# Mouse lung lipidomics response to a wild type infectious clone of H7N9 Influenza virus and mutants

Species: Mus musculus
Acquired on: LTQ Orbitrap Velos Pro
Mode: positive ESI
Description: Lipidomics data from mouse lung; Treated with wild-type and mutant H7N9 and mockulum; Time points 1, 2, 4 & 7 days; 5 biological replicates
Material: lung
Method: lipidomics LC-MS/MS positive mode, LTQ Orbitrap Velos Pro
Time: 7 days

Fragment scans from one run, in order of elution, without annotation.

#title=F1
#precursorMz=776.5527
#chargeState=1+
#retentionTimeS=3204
M/Z | abundance
:-: | :-:
184.017 | 21
387.337 | 42
388.282 | 14
389.416 | 6
390.285 | 100
391.262 | 5
635.605 | 10
716.567 | 6
717.570 | 3
758.641 | 29

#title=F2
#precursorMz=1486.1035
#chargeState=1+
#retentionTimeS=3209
M/Z | abundance
:-: | :-:
718.753 | 17
723.816 | 8
725.857 | 4
734.655 | 18
735.859 | 63
736.787 | 25
739.849 | 4
748.647 | 32
749.779 | 28
750.668 | 27
751.691 | 100
752.754 | 62
753.783 | 9
764.801 | 7
765.659 | 18
766.714 | 45
919.700 | 22
1188.337 | 18
1229.090 | 16
1368.252 | 17
1370.108 | 9

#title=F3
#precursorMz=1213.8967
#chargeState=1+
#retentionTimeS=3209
M/Z | abundance
:-: | :-:
480.365 | 86
481.188 | 5
494.489 | 8
663.556 | 3
734.740 | 100
735.851 | 2
748.644 | 20
917.845 | 3
1155.027 | 4

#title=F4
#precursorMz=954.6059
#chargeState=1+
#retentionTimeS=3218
M/Z | abundance
:-: | :-:
264.273 | 10
319.088 | 7
330.186 | 8
341.313 | 7
348.237 | 29
370.350 | 7
390.323 | 7
430.102 | 11
504.430 | 8
593.528 | 9
611.769 | 19
612.801 | 38
630.774 | 47
642.616 | 12
644.362 | 7
690.543 | 9
731.872 | 6
734.746 | 24
744.565 | 30
750.660 | 8
760.707 | 18
769.806 | 20
770.834 | 8
771.721 | 20
792.877 | 11
835.783 | 9
836.476 | 8
856.503 | 7
891.426 | 19
894.547 | 6
895.716 | 18
904.582 | 9
910.777 | 13
918.888 | 6
936.836 | 100
937.735 | 9

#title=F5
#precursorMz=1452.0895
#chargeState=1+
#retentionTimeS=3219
M/Z | abundance
:-: | :-:
692.628 | 39
703.632 | 3
706.634 | 9
716.839 | 5
717.752 | 4
718.695 | 100
720.461 | 3
732.681 | 7
734.731 | 70
735.672 | 4
746.812 | 3
748.771 | 15
749.556 | 2
760.777 | 31
762.453 | 4
774.785 | 10
875.713 | 4
901.787 | 7
917.897 | 15
943.982 | 5
1269.223 | 3
1393.105 | 17

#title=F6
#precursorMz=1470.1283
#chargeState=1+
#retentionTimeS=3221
M/Z | abundance
:-: | :-:
734.661 | 62
735.632 | 100
736.632 | 59
748.760 | 8
749.678 | 17
750.671 | 10
917.767 | 3
918.686 | 7
919.805 | 5
1411.280 | 7

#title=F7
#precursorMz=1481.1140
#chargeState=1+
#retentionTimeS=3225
M/Z | abundance
:-: | :-:
718.655 | 4
719.646 | 6
720.645 | 79
721.660 | 54
734.025 | 8
734.751 | 46
735.641 | 74
736.592 | 11
744.838 | 8
745.696 | 9
746.661 | 55
747.689 | 44
748.651 | 10
749.728 | 8
750.739 | 3
760.645 | 93
761.650 | 100
762.664 | 7
763.726 | 4
774.759 | 13
775.683 | 7
776.807 | 3
806.747 | 2
820.994 | 3
845.761 | 2
846.752 | 4
903.940 | 4
904.868 | 6
918.951 | 3
919.858 | 3
929.833 | 5
943.809 | 3
944.787 | 7
1395.351 | 5
1422.243 | 20
1463.342 | 2

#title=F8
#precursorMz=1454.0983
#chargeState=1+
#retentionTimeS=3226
M/Z | abundance
:-: | :-:
692.723 | 4
693.602 | 4
694.747 | 6
718.965 | 3
719.786 | 15
720.642 | 89
721.577 | 2
734.669 | 100
735.833 | 15
736.701 | 6
748.725 | 13
760.799 | 2
761.705 | 8
763.444 | 2
775.813 | 2
776.717 | 3
805.971 | 4
820.024 | 2
902.942 | 3
917.761 | 3
945.654 | 4
1271.254 | 2
1395.317 | 3
1436.323 | 5

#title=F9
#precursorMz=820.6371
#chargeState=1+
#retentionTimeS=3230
M/Z | abundance
:-: | :-:
184.042 | 100
651.623 | 47
677.670 | 5
678.669 | 15
679.658 | 72
748.652 | 3
749.712 | 4
760.736 | 3
761.643 | 5
762.692 | 13
802.686 | 6

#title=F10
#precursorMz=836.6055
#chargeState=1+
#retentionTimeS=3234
M/Z | abundance
:-: | :-:
184.026 | 100
184.998 | 11
651.596 | 17

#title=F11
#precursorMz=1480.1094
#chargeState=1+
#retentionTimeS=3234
M/Z | abundance
:-: | :-:
718.680 | 6
719.777 | 8
720.688 | 100
721.528 | 2
732.764 | 3
733.793 | 7
734.755 | 48
735.688 | 13
736.742 | 6
744.648 | 17
745.781 | 25
746.637 | 45
747.445 | 5
748.659 | 10
749.597 | 5
760.634 | 99
761.606 | 4
762.782 | 10
774.798 | 8
775.719 | 8
784.655 | 3
831.802 | 3
903.818 | 6
929.855 | 7
943.839 | 4
1172.881 | 2
1421.288 | 16

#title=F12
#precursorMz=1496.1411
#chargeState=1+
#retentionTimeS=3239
M/Z | abundance
:-: | :-:
734.678 | 53
735.700 | 100
736.667 | 51
737.321 | 4
748.707 | 7
749.750 | 13
750.694 | 6
760.710 | 60
761.685 | 97
762.691 | 53
763.552 | 3
774.696 | 8
775.708 | 16
776.672 | 7
918.776 | 6
919.799 | 4
943.754 | 2
944.762 | 7
945.783 | 6
1436.230 | 2
1437.386 | 11
